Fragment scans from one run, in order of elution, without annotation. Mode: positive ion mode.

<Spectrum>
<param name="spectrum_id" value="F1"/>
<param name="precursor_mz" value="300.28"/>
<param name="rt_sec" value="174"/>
<peak_mz>119.07 139.11 140.14 171.63 187.02 202.37 207.07 207.67 220.10 223.14 235.16 247.93 257.27 263.73 264.23 277.01 300.22 300.28</peak_mz>
<RelativeIntensity>35 32 68 39 37 33 37 41 51 37 40 32 38 53 32 70 32 1000</RelativeIntensity>
</Spectrum>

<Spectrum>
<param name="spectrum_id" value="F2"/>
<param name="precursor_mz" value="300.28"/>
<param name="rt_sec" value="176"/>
<peak_mz>119.10 135.06 140.14 167.10 174.65 182.30 209.15 223.95 230.52 235.16 236.98 260.63 263.73 278.59 280.15 281.09 282.06 300.28</peak_mz>
<RelativeIntensity>35 30 125 31 30 35 35 30 30 40 31 32 75 28 28 30 29 1000</RelativeIntensity>
</Spectrum>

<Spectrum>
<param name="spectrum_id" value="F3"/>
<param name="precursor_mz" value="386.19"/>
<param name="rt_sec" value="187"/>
<peak_mz>106.07 146.10 168.11 193.06 195.09 196.09 197.10 205.13 232.01 266.91 288.15 305.11 307.09 308.59 345.59 378.36 381.88 386.19</peak_mz>
<RelativeIntensity>55 73 53 49 209 96 82 51 49 55 86 67 74 60 57 50 56 1000</RelativeIntensity>
</Spectrum>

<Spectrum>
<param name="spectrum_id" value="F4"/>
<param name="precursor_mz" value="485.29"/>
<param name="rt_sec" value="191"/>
<peak_mz>311.16 373.15 379.02 384.02 412.29 413.13 413.28 427.92 430.28 443.26 448.66 452.28 470.28 471.32 480.22 483.26 485.15 485.25</peak_mz>
<RelativeIntensity>412 546 629 423 845 433 495 536 433 402 567 412 1000 516 433 495 474 948</RelativeIntensity>
</Spectrum>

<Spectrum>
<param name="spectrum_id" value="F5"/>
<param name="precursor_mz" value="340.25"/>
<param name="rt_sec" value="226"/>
<peak_mz>47.37 71.67 83.67 119.04 136.06 137.07 140.15 181.99 184.89 192.02 205.19 219.07 232.48 269.17 273.44 273.88 290.98 340.25</peak_mz>
<RelativeIntensity>72 82 111 72 1000 94 72 68 75 94 92 73 87 85 68 75 70 858</RelativeIntensity>
</Spectrum>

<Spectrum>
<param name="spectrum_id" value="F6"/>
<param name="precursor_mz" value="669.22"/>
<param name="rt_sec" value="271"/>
<peak_mz>123.04 145.10 197.08 271.13 399.19 415.19 449.25 512.83 544.02 545.31 582.90 589.30 590.31 607.23 608.23 609.23 626.25 669.22</peak_mz>
<RelativeIntensity>92 88 124 88 94 103 110 103 88 180 90 149 227 282 218 146 94 1000</RelativeIntensity>
</Spectrum>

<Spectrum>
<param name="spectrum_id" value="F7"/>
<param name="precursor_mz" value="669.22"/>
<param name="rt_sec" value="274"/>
<peak_mz>194.07 243.96 287.12 299.16 371.22 398.21 545.31 547.81 589.30 590.30 591.29 607.23 608.22 609.22 610.22 625.24 669.22 669.32</peak_mz>
<RelativeIntensity>91 88 91 111 107 98 336 95 266 112 91 245 100 293 114 95 1000 105</RelativeIntensity>
</Spectrum>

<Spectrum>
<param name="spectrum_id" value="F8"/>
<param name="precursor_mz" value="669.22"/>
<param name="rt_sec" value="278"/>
<peak_mz>213.10 293.13 353.20 354.21 381.19 415.22 420.24 449.26 545.31 546.32 551.48 589.30 590.30 607.22 608.24 609.23 627.23 669.23</peak_mz>
<RelativeIntensity>108 110 125 110 123 170 106 129 368 172 119 382 135 399 108 376 166 1000</RelativeIntensity>
</Spectrum>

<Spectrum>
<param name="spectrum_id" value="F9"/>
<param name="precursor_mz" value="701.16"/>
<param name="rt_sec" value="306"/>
<peak_mz>290.10 406.12 418.22 517.79 531.68 563.15 564.15 565.13 581.75 596.30 607.14 608.31 609.13 610.16 665.18 666.20 667.18 701.16</peak_mz>
<RelativeIntensity>93 74 77 81 77 121 89 143 81 81 401 74 158 129 301 108 153 1000</RelativeIntensity>
</Spectrum>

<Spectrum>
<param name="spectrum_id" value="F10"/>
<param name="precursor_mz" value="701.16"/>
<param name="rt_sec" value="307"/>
<peak_mz>159.97 226.95 290.10 317.16 359.08 507.19 563.15 565.15 607.14 608.24 609.13 611.14 637.93 639.22 665.19 666.20 667.18 701.16</peak_mz>
<RelativeIntensity>142 134 121 131 152 142 139 222 587 119 322 152 129 121 487 121 340 1000</RelativeIntensity>
</Spectrum>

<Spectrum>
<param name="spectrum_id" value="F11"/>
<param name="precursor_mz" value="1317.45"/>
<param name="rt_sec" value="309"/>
<peak_mz>176.98 273.14 379.19 533.25 546.31 589.30 590.30 591.30 607.22 609.22 625.24 627.24 669.22 670.23 671.22 671.30 672.23 673.22</peak_mz>
<RelativeIntensity>67 72 67 69 170 378 209 100 177 173 73 102 814 359 1000 94 255 119</RelativeIntensity>
</Spectrum>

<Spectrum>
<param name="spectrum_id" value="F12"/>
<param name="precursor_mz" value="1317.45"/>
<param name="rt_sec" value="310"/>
<peak_mz>353.21 415.21 545.31 546.31 589.30 590.30 607.23 608.23 609.22 610.23 625.23 626.22 627.23 669.22 670.23 671.22 672.23 673.22</peak_mz>
<RelativeIntensity>75 90 233 136 349 75 171 63 99 104 66 60 111 1000 360 934 272 101</RelativeIntensity>
</Spectrum>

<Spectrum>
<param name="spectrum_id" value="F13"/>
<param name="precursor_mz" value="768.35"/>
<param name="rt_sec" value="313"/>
<peak_mz>112.04 145.05 156.06 269.13 296.13 314.14 325.11 346.16 380.15 381.15 394.18 469.18 515.23 726.33 750.34 751.34 752.33 768.35</peak_mz>
<RelativeIntensity>62 69 130 59 126 86 59 59 62 124 60 72 69 84 301 143 117 1000</RelativeIntensity>
</Spectrum>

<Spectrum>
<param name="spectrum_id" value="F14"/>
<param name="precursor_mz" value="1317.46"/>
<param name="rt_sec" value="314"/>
<peak_mz>545.31 546.31 589.30 590.30 607.22 608.22 609.22 610.22 625.24 627.23 669.22 670.23 671.22 672.23 673.23</peak_mz>
<RelativeIntensity>121 35 171 80 90 37 105 32 36 48 1000 298 978 313 47</RelativeIntensity>
</Spectrum>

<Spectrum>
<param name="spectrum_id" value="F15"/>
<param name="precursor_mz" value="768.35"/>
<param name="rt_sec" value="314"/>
<peak_mz>156.07 239.02 268.13 296.13 297.13 314.14 333.04 362.19 381.14 385.18 724.32 725.32 726.32 750.33 751.33 752.33 768.35 768.43</peak_mz>
<RelativeIntensity>50 40 49 42 48 116 39 42 41 53 41 57 49 224 57 44 1000 80</RelativeIntensity>
</Spectrum>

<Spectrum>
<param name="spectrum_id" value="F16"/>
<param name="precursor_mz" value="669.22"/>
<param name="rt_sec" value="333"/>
<peak_mz>106.04 157.11 184.06 353.21 381.19 415.21 421.16 545.31 546.32 589.30 590.30 591.32 607.23 608.22 609.22 610.22 627.23 669.22</peak_mz>
<RelativeIntensity>52 53 52 64 71 59 76 241 129 277 101 74 115 164 233 165 102 1000</RelativeIntensity>
</Spectrum>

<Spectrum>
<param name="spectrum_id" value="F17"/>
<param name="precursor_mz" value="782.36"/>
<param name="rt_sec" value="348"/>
<peak_mz>156.06 182.06 198.09 268.12 314.14 323.17 376.17 385.17 394.16 419.19 533.23 577.24 684.53 738.34 739.33 764.35 765.35 782.36</peak_mz>
<RelativeIntensity>40 43 26 26 54 39 31 37 47 43 31 36 26 86 37 115 68 1000</RelativeIntensity>
</Spectrum>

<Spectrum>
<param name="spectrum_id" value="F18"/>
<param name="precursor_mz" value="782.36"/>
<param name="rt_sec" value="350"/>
<peak_mz>138.05 156.06 314.13 315.14 323.18 394.16 411.20 465.20 559.25 577.26 644.26 668.72 738.33 739.34 764.35 765.36 766.35 782.36</peak_mz>
<RelativeIntensity>37 52 73 28 34 46 47 26 25 34 32 24 46 42 122 60 28 1000</RelativeIntensity>
</Spectrum>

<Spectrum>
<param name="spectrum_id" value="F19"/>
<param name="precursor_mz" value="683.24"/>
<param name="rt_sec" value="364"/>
<peak_mz>197.08 227.09 229.12 395.21 415.21 416.20 547.29 559.32 560.32 603.32 604.32 621.23 622.24 623.24 624.24 640.25 641.25 683.24</peak_mz>
<RelativeIntensity>82 72 59 79 99 61 71 264 83 439 145 256 103 216 133 62 115 1000</RelativeIntensity>
</Spectrum>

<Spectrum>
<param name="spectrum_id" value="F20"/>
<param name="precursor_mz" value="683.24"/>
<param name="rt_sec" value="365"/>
<peak_mz>189.11 197.08 227.09 229.10 353.21 415.21 416.21 547.29 559.32 560.33 603.31 604.31 621.24 622.24 623.23 624.25 625.24 683.24</peak_mz>
<RelativeIntensity>46 45 38 46 55 70 42 37 257 87 358 85 188 75 124 71 36 1000</RelativeIntensity>
</Spectrum>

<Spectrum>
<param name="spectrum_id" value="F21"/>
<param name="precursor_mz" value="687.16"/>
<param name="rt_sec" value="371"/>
<peak_mz>236.08 403.13 474.16 476.15 547.21 603.32 605.20 607.20 608.19 623.23 649.19 650.19 651.19 652.19 683.24 685.16 685.24 687.16</peak_mz>
<RelativeIntensity>88 123 105 96 82 91 179 98 78 142 473 157 339 97 159 1000 444 617</RelativeIntensity>
</Spectrum>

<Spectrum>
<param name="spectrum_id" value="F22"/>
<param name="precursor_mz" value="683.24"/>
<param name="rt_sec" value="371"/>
<peak_mz>315.12 395.20 403.13 404.15 421.12 559.33 603.32 605.20 606.20 621.24 623.23 639.24 641.25 649.19 650.19 651.19 652.19 683.24</peak_mz>
<RelativeIntensity>102 105 209 141 129 176 184 331 133 145 295 105 124 1000 184 183 112 329</RelativeIntensity>
</Spectrum>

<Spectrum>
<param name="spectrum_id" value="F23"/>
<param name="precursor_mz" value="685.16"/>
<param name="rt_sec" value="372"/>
<peak_mz>415.20 548.29 559.32 560.33 603.31 605.20 605.31 621.24 623.24 639.24 649.19 650.18 651.19 652.19 653.18 683.24 685.16 685.24</peak_mz>
<RelativeIntensity>53 45 153 51 114 93 47 116 199 75 661 138 306 111 54 277 1000 327</RelativeIntensity>
</Spectrum>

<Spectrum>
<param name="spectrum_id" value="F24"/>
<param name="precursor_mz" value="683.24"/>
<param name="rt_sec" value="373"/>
<peak_mz>227.09 395.20 401.13 403.12 474.16 547.21 559.33 604.31 605.20 606.20 621.24 622.25 623.24 649.19 650.19 651.19 652.18 683.24</peak_mz>
<RelativeIntensity>181 161 122 198 195 178 153 137 365 148 122 151 298 1000 422 364 125 609</RelativeIntensity>
</Spectrum>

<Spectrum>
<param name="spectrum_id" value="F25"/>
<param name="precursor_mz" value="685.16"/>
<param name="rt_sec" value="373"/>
<peak_mz>559.32 603.32 604.32 605.20 621.24 622.24 623.24 624.23 639.26 641.25 649.19 650.19 651.19 652.19 653.19 683.24 685.17 685.24</peak_mz>
<RelativeIntensity>130 121 49 88 160 56 135 70 75 117 1000 382 339 117 54 322 758 336</RelativeIntensity>
</Spectrum>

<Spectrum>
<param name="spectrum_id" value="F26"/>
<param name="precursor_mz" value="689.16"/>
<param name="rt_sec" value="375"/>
<peak_mz>401.13 403.12 547.21 559.32 605.20 607.19 624.25 649.18 650.19 651.18 652.19 653.18 685.17 685.24 686.17 686.24 687.16 689.16</peak_mz>
<RelativeIntensity>145 158 120 151 137 148 120 337 200 187 184 144 331 269 372 258 1000 404</RelativeIntensity>
</Spectrum>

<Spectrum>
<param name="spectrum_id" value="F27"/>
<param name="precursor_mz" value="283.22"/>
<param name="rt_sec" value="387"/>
<peak_mz>124.89 173.07 181.19 182.22 235.17 239.16 240.27 242.88 257.61 268.30 277.11 283.22</peak_mz>
<RelativeIntensity>59 65 56 59 59 80 72 84 105 56 56 1000</RelativeIntensity>
</Spectrum>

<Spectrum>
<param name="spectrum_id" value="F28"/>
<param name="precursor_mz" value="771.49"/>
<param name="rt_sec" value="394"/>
<peak_mz>243.95 259.16 362.92 386.14 398.82 433.27 462.21 499.06 551.26 559.31 560.33 641.77 702.78 703.42 728.28 753.54 771.48 771.57</peak_mz>
<RelativeIntensity>73 55 52 55 52 58 57 57 80 54 73 64 64 74 65 57 1000 90</RelativeIntensity>
</Spectrum>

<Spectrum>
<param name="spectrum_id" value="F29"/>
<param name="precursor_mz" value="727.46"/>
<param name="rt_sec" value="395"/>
<peak_mz>125.06 165.10 270.98 291.23 315.17 315.19 387.66 418.88 442.06 501.14 621.90 626.32 630.75 637.40 653.26 655.81 678.01 727.46</peak_mz>
<RelativeIntensity>30 31 33 30 34 31 32 31 33 31 34 42 32 33 31 34 37 1000</RelativeIntensity>
</Spectrum>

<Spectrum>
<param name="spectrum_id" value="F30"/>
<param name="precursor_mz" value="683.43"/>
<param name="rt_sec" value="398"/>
<peak_mz>58.55 154.07 214.12 378.92 414.84 430.90 543.82 559.33 574.24 603.31 604.32 607.23 621.23 624.26 652.22 683.25 683.43 683.75</peak_mz>
<RelativeIntensity>33 33 43 35 32 34 42 49 32 37 34 47 32 32 34 97 1000 34</RelativeIntensity>
</Spectrum>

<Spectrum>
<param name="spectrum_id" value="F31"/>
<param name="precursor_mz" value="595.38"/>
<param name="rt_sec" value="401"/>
<peak_mz>140.10 214.12 215.09 216.12 220.94 434.22 469.84 473.28 474.34 488.83 509.27 541.83 548.34 591.25 595.15 595.31 595.38 595.77</peak_mz>
<RelativeIntensity>18 35 18 22 17 18 18 22 18 17 27 25 19 20 20 18 1000 20</RelativeIntensity>
</Spectrum>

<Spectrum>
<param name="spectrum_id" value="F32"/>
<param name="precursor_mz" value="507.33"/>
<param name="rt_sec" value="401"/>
<peak_mz>215.08 226.11 245.10 245.23 271.15 300.92 301.90 305.92 343.88 350.90 377.26 397.29 421.22 439.18 505.35 507.15 507.33 507.39</peak_mz>
<RelativeIntensity>73 70 83 89 85 85 75 85 64 68 71 87 136 66 127 104 1000 68</RelativeIntensity>
</Spectrum>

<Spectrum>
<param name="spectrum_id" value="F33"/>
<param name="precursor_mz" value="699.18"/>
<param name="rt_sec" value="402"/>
<peak_mz>315.09 371.16 415.15 417.14 435.15 461.12 474.15 561.22 562.23 563.21 619.21 620.21 621.21 663.20 664.21 665.20 666.20 699.18</peak_mz>
<RelativeIntensity>44 40 48 106 65 52 87 72 69 38 116 80 81 493 120 138 41 1000</RelativeIntensity>
</Spectrum>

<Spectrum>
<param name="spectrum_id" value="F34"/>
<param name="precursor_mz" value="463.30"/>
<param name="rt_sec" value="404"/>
<peak_mz>105.07 134.10 148.99 171.02 171.06 209.00 244.98 246.97 262.92 289.08 316.87 337.16 347.08 377.19 460.24 461.18 463.30 463.38</peak_mz>
<RelativeIntensity>79 65 59 74 69 60 60 74 70 79 60 137 102 74 62 62 1000 69</RelativeIntensity>
</Spectrum>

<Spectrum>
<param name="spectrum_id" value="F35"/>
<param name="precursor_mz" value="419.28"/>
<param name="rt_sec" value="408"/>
<peak_mz>109.16 138.15 187.08 219.11 233.27 239.09 265.91 275.20 295.14 333.24 346.31 348.89 350.89 372.72 376.32 399.22 419.18 419.28</peak_mz>
<RelativeIntensity>11 13 11 9 11 13 9 10 15 12 12 11 15 10 10 12 109 1000</RelativeIntensity>
</Spectrum>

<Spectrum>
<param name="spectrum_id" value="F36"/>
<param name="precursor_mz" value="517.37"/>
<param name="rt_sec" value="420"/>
<peak_mz>135.05 158.96 159.12 161.11 205.97 226.96 308.19 323.05 333.14 344.97 350.00 368.10 379.93 407.83 435.15 437.84 498.50 517.37</peak_mz>
<RelativeIntensity>109 96 109 100 82 93 84 111 87 82 100 96 140 104 91 102 111 1000</RelativeIntensity>
</Spectrum>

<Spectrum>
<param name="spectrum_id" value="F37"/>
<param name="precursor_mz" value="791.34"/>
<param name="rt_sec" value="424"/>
<peak_mz>226.95 234.11 235.12 310.31 519.89 592.26 676.26 677.25 678.26 708.21 711.69 721.20 740.76 741.25 789.27 789.34 789.55 791.34</peak_mz>
<RelativeIntensity>156 153 110 108 114 108 188 134 378 102 114 99 106 110 104 657 102 1000</RelativeIntensity>
</Spectrum>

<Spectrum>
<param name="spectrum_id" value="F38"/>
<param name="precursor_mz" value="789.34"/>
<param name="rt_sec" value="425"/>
<peak_mz>107.97 226.95 234.11 353.65 478.29 570.33 586.79 599.32 632.79 672.88 676.25 677.25 678.25 679.26 710.71 727.44 733.25 789.34</peak_mz>
<RelativeIntensity>52 50 153 55 49 52 72 61 69 70 308 152 194 109 51 49 57 1000</RelativeIntensity>
</Spectrum>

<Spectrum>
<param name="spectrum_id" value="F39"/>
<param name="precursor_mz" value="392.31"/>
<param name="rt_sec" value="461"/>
<peak_mz>136.07 164.11 178.12 192.13 206.15 220.17 221.18 222.18 236.16 238.18 249.20 250.18 276.19 291.21 374.30 375.31 390.29 392.31</peak_mz>
<RelativeIntensity>49 53 119 48 45 99 496 125 141 81 47 264 46 48 215 83 48 1000</RelativeIntensity>
</Spectrum>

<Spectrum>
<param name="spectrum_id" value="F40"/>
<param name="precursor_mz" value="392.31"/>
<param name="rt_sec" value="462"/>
<peak_mz>155.43 166.08 178.12 179.13 221.18 222.18 236.16 238.18 250.18 262.18 264.19 280.17 290.21 374.30 375.30 376.31 390.29 392.31</peak_mz>
<RelativeIntensity>37 35 38 38 352 131 182 42 221 137 55 35 46 279 92 49 60 1000</RelativeIntensity>
</Spectrum>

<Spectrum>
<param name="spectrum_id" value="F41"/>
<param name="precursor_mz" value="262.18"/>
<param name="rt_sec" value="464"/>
<peak_mz>135.05 177.01 179.92 200.17 228.43 229.96 238.45 244.97 259.30 260.16 262.13 262.18</peak_mz>
<RelativeIntensity>69 55 52 83 58 61 81 74 59 54 106 1000</RelativeIntensity>
</Spectrum>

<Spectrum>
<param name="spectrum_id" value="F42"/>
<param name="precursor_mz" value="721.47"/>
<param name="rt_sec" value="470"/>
<peak_mz>188.96 226.95 242.93 263.13 290.11 373.27 374.30 375.30 415.97 442.85 507.80 509.85 520.27 601.17 605.05 608.30 721.30 721.46</peak_mz>
<RelativeIntensity>67 155 63 76 79 69 1000 200 69 79 76 92 67 67 69 72 81 123</RelativeIntensity>
</Spectrum>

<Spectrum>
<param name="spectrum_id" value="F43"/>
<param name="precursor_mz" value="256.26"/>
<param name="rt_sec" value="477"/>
<peak_mz>49.50 53.98 59.14 97.07 105.02 113.13 137.74 164.47 194.49 197.13 201.21 213.92 214.43 229.56 240.27 241.11 243.09 256.26</peak_mz>
<RelativeIntensity>19 23 16 17 23 22 17 21 15 18 17 16 24 17 16 20 18 1000</RelativeIntensity>
</Spectrum>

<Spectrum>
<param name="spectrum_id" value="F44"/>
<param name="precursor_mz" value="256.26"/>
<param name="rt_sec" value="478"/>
<peak_mz>76.87 82.42 102.09 135.05 135.11 144.14 177.48 197.02 202.55 213.64 214.03 219.20 226.55 232.95 233.07 240.27 254.24 256.26</peak_mz>
<RelativeIntensity>14 17 23 16 13 14 12 14 15 14 12 14 14 14 15 13 13 1000</RelativeIntensity>
</Spectrum>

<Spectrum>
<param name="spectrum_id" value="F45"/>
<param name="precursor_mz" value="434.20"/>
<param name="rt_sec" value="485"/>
<peak_mz>95.09 153.06 154.06 193.10 226.95 279.31 308.13 344.24 379.20 380.22 381.22 382.21 398.23 399.24 400.23 419.18 434.20 434.26</peak_mz>
<RelativeIntensity>76 141 89 71 79 79 76 77 74 678 160 156 288 135 140 77 1000 86</RelativeIntensity>
</Spectrum>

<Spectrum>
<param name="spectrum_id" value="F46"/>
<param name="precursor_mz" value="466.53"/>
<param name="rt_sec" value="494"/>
<peak_mz>135.05 158.97 226.05 226.95 262.92 271.13 277.43 299.21 333.88 353.26 354.27 367.27 381.04 415.16 464.52 466.34 466.53 466.62</peak_mz>
<RelativeIntensity>52 65 52 37 55 51 58 49 49 127 85 51 59 56 49 51 1000 58</RelativeIntensity>
</Spectrum>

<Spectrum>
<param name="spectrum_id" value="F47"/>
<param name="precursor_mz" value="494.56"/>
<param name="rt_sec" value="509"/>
<peak_mz>107.08 130.11 184.17 226.95 242.28 280.13 288.93 288.96 298.21 326.90 422.16 423.17 455.35 460.28 491.30 492.59 492.63 494.56</peak_mz>
<RelativeIntensity>41 38 39 65 40 37 68 51 39 44 42 40 39 38 46 49 42 1000</RelativeIntensity>
</Spectrum>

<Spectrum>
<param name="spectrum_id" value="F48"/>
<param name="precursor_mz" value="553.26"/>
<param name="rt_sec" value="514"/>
<peak_mz>220.96 226.95 230.93 280.90 282.90 304.90 312.31 336.93 362.14 405.16 419.18 424.91 442.89 509.98 514.74 551.32 553.26 553.31</peak_mz>
<RelativeIntensity>48 58 61 51 51 48 53 48 53 58 68 81 63 50 63 50 1000 131</RelativeIntensity>
</Spectrum>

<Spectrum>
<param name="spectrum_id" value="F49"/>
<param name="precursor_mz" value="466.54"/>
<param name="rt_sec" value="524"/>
<peak_mz>220.09 225.91 242.29 255.09 270.32 332.88 367.16 379.81 397.38 397.91 398.64 403.02 463.47 466.53 466.82</peak_mz>
<RelativeIntensity>54 63 69 56 56 54 54 69 77 65 54 72 54 1000 56</RelativeIntensity>
</Spectrum>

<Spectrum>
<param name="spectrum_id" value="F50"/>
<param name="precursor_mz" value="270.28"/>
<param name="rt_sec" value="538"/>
<peak_mz>90.94 136.12 151.01 155.10 158.96 191.14 199.23 200.86 204.14 227.23 229.12 230.25 233.23 268.30 270.28 270.44</peak_mz>
<RelativeIntensity>33 45 39 38 36 34 43 48 37 33 51 40 44 44 1000 32</RelativeIntensity>
</Spectrum>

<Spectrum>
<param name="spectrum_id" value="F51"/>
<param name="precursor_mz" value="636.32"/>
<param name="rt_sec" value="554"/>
<peak_mz>158.96 226.95 227.95 294.94 332.16 362.92 430.91 461.22 476.25 498.91 562.28 576.31 577.30 578.31 579.31 634.40 636.32 636.43</peak_mz>
<RelativeIntensity>63 158 40 92 38 98 136 48 136 38 42 48 532 159 98 40 1000 48</RelativeIntensity>
</Spectrum>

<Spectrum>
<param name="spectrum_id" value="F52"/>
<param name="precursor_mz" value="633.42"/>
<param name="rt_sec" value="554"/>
<peak_mz>158.96 171.64 226.95 288.92 350.67 362.92 381.31 430.91 466.53 475.25 476.25 477.26 548.25 549.28 562.28 577.30 578.31 633.43</peak_mz>
<RelativeIntensity>73 79 146 81 90 127 98 109 84 83 180 117 77 117 157 1000 407 171</RelativeIntensity>
</Spectrum>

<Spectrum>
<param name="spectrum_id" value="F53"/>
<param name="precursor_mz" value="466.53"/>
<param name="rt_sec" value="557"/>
<peak_mz>141.16 161.03 212.94 236.11 271.31 463.29 466.47 466.53</peak_mz>
<RelativeIntensity>39 30 26 32 27 25 40 1000</RelativeIntensity>
</Spectrum>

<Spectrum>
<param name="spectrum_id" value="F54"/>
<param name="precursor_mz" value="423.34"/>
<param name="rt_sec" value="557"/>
<peak_mz>139.94 185.39 195.05 200.96 220.93 364.77 366.36 382.30 420.44 421.23 421.31 423.35</peak_mz>
<RelativeIntensity>55 90 84 94 56 56 50 58 62 59 56 1000</RelativeIntensity>
</Spectrum>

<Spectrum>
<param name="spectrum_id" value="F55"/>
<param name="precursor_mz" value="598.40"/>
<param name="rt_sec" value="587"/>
<peak_mz>87.16 226.95 227.12 230.11 312.89 327.21 362.92 371.17 403.37 420.80 463.25 498.90 528.36 540.16 587.40 596.38 596.42 598.40</peak_mz>
<RelativeIntensity>165 142 142 191 139 146 217 142 153 172 172 142 142 142 157 157 142 1000</RelativeIntensity>
</Spectrum>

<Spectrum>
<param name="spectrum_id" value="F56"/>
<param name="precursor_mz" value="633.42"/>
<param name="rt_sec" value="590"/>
<peak_mz>158.96 226.95 294.94 362.93 422.24 430.91 459.22 473.24 476.22 477.23 559.27 560.28 567.48 576.27 577.28 587.26 597.58 619.29</peak_mz>
<RelativeIntensity>260 479 208 319 264 234 313 208 179 244 1000 267 179 186 257 446 208 925</RelativeIntensity>
</Spectrum>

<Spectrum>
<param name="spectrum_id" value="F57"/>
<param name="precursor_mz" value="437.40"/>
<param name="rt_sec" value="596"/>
<peak_mz>184.90 252.88 302.19 308.25 320.86 321.86 329.24 352.84 376.33 388.85 389.79 435.29 437.25 437.40</peak_mz>
<RelativeIntensity>53 49 99 57 69 60 85 60 54 37 57 57 40 1000</RelativeIntensity>
</Spectrum>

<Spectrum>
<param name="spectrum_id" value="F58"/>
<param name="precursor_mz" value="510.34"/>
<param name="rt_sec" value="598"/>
<peak_mz>216.91 260.91 267.30 284.31 315.33 329.24 374.87 439.40 472.17 473.10 479.10 499.39 508.00 508.34 508.45 508.58 510.35 510.56</peak_mz>
<RelativeIntensity>72 84 73 113 93 73 79 72 100 82 82 86 93 72 72 1000 719 140</RelativeIntensity>
</Spectrum>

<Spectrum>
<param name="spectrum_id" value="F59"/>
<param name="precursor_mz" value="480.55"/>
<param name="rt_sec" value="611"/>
<peak_mz>90.99 176.99 185.89 193.12 208.90 226.95 243.94 256.30 330.24 341.22 387.72 413.28 415.26 445.78 452.03 477.48 478.24 480.55</peak_mz>
<RelativeIntensity>36 36 30 35 37 34 40 42 33 33 32 39 40 34 39 37 38 1000</RelativeIntensity>
</Spectrum>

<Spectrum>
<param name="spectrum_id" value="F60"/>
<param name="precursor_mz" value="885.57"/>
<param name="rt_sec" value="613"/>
<peak_mz>226.95 301.14 410.47 411.48 413.27 414.27 494.28 494.56 495.30 495.57 496.31 496.58 497.30 498.91 684.74 885.59</peak_mz>
<RelativeIntensity>35 72 41 39 288 118 30 447 1000 245 268 45 30 41 32 43</RelativeIntensity>
</Spectrum>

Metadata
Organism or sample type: Cyanobacteria
Instrument: maXis
Preparation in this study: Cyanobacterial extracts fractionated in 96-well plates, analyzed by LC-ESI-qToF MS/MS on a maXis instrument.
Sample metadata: method: LC-ESI-qToF MS/MS, maXis
Project: Cyanobacteria
